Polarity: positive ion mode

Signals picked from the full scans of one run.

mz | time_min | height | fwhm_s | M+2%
290.602 | 14.23 | 1.7e1 | 8 | -
269.085 | 14.23 | 1.1e1 | 2 | -
531.367 | 14.24 | 5.8e1 | 6 | -
728.442 | 14.24 | 2.0e1 | 2 | -
518.461 | 14.24 | 1.1e1 | 4 | -
531.379 | 14.25 | 5.4e1 | 9 | -
270.088 | 14.25 | 5.3e1 | 5 | -
140.998 | 14.25 | 5.0e1 | 18 | -
141.990 | 14.25 | 4.0e1 | 6 | -
711.430 | 14.25 | 3.2e1 | 6 | -
566.532 | 14.25 | 1.5e1 | 4 | -
594.543 | 14.25 | 1.4e1 | 4 | -
433.211 | 14.26 | 1.3e1 | 5 | -
735.404 | 14.26 | 1.1e1 | 5 | -
182.962 | 14.27 | 3.7e1 | 4 | -
506.423 | 14.27 | 1.6e1 | 3 | -
185.987 | 14.27 | 1.0e1 | 4 | -
573.353 | 14.27 | 5.6e1 | 6 | -
245.876 | 14.27 | 1.7e1 | 5 | -
100.017 | 14.27 | 1.4e1 | 3 | -
672.383 | 14.28 | 5.5e1 | 6 | -
582.368 | 14.28 | 2.7e1 | 3 | -
263.231 | 14.29 | 3.4e1 | 5 | -
632.365 | 14.29 | 1.5e1 | 6 | -
365.240 | 14.30 | 1.8e1 | 4 | -
233.152 | 14.30 | 1.4e1 | 6 | -
672.370 | 14.31 | 5.0e1 | 5 | -
581.367 | 14.31 | 4.5e1 | 3 | -
112.522 | 14.31 | 3.7e1 | 43 | -
115.971 | 14.31 | 2.7e1 | 9 | -
241.878 | 14.31 | 2.2e1 | 4 | -
101.077 | 14.31 | 2.0e1 | 7 | -
100.021 | 14.31 | 1.6e1 | 4 | -
343.218 | 14.31 | 1.5e1 | 6 | -
382.231 | 14.31 | 1.5e1 | 6 | -
634.600 | 14.31 | 1.1e1 | 6 | -
315.184 | 14.32 | 2.0e1 | 3 | -
443.282 | 14.32 | 1.4e1 | 5 | -
504.422 | 14.32 | 9.8e0 | 6 | -
355.269 | 14.32 | 2.1e1 | 7 | -
113.969 | 14.32 | 1.9e1 | 9 | -
158.959 | 14.32 | 1.7e1 | 5 | -
578.152 | 14.32 | 1.3e1 | 6 | -
186.982 | 14.33 | 3.4e1 | 5 | -
223.988 | 14.33 | 3.2e1 | 10 | -
286.896 | 14.33 | 1.0e1 | 6 | -
527.200 | 14.33 | 1.0e1 | 2 | -
480.434 | 14.34 | 1.2e1 | 4 | -
270.090 | 14.35 | 6.2e1 | 8 | -
243.882 | 14.35 | 4.7e1 | 21 | -
687.066 | 14.35 | 1.4e1 | 7 | -
269.087 | 14.35 | 1.3e1 | 10 | -
137.969 | 14.35 | 1.1e1 | 6 | -
641.080 | 14.36 | 1.1e1 | 4 | -
271.589 | 14.36 | 1.0e1 | 10 | -
141.987 | 14.37 | 3.5e1 | 3 | -
291.605 | 14.38 | 1.9e1 | 5 | -
554.529 | 14.38 | 1.5e1 | 5 | -
588.510 | 14.38 | 1.0e1 | 5 | -
270.088 | 14.38 | 6.3e1 | 5 | -
100.017 | 14.39 | 2.3e1 | 5 | -
113.970 | 14.39 | 1.9e1 | 16 | -
245.876 | 14.40 | 2.4e1 | 10 | -
101.073 | 14.40 | 1.9e1 | 5 | -
484.256 | 14.40 | 1.5e1 | 4 | -
753.385 | 14.41 | 1.1e1 | 4 | -
639.085 | 14.42 | 2.2e1 | 8 | -
158.968 | 14.42 | 1.8e1 | 5 | -
140.998 | 14.43 | 5.2e1 | 12 | -
578.166 | 14.43 | 2.3e1 | 10 | -
483.243 | 14.43 | 4.1e1 | 21 | -
290.600 | 14.43 | 3.7e1 | 8 | -
100.016 | 14.43 | 1.9e1 | 15 | -
101.508 | 14.43 | 1.4e1 | 4 | -
186.979 | 14.44 | 3.1e1 | 4 | -
114.019 | 14.44 | 1.0e1 | 3 | -
101.076 | 14.45 | 1.9e1 | 4 | -
291.600 | 14.45 | 1.6e1 | 6 | -
580.544 | 14.45 | 1.1e1 | 4 | -
312.248 | 14.47 | 2.5e1 | 3 | -
588.496 | 14.47 | 1.4e1 | 6 | -
112.523 | 14.48 | 3.7e1 | 13 | -
270.592 | 14.48 | 3.3e1 | 15 | -
616.361 | 14.48 | 2.9e1 | 6 | -
620.567 | 14.48 | 1.5e1 | 4 | -
478.408 | 14.48 | 1.0e1 | 7 | -
521.198 | 14.48 | 1.0e1 | 4 | -
608.580 | 14.49 | 1.4e1 | 8 | -
165.991 | 14.49 | 1.6e1 | 8 | -
578.527 | 14.50 | 1.4e1 | 4 | -
492.439 | 14.51 | 2.2e1 | 3 | -
1021.380 | 14.51 | 2.0e1 | 6 | -
114.019 | 14.51 | 1.8e1 | 3 | -
518.448 | 14.51 | 1.2e1 | 6 | -
138.980 | 14.51 | 1.2e1 | 8 | -
639.075 | 14.52 | 2.5e1 | 5 | -
542.171 | 14.52 | 2.1e1 | 5 | -
497.460 | 14.52 | 1.0e1 | 4 | -
506.228 | 14.53 | 5.3e1 | 7 | -
705.408 | 14.53 | 1.8e1 | 6 | -
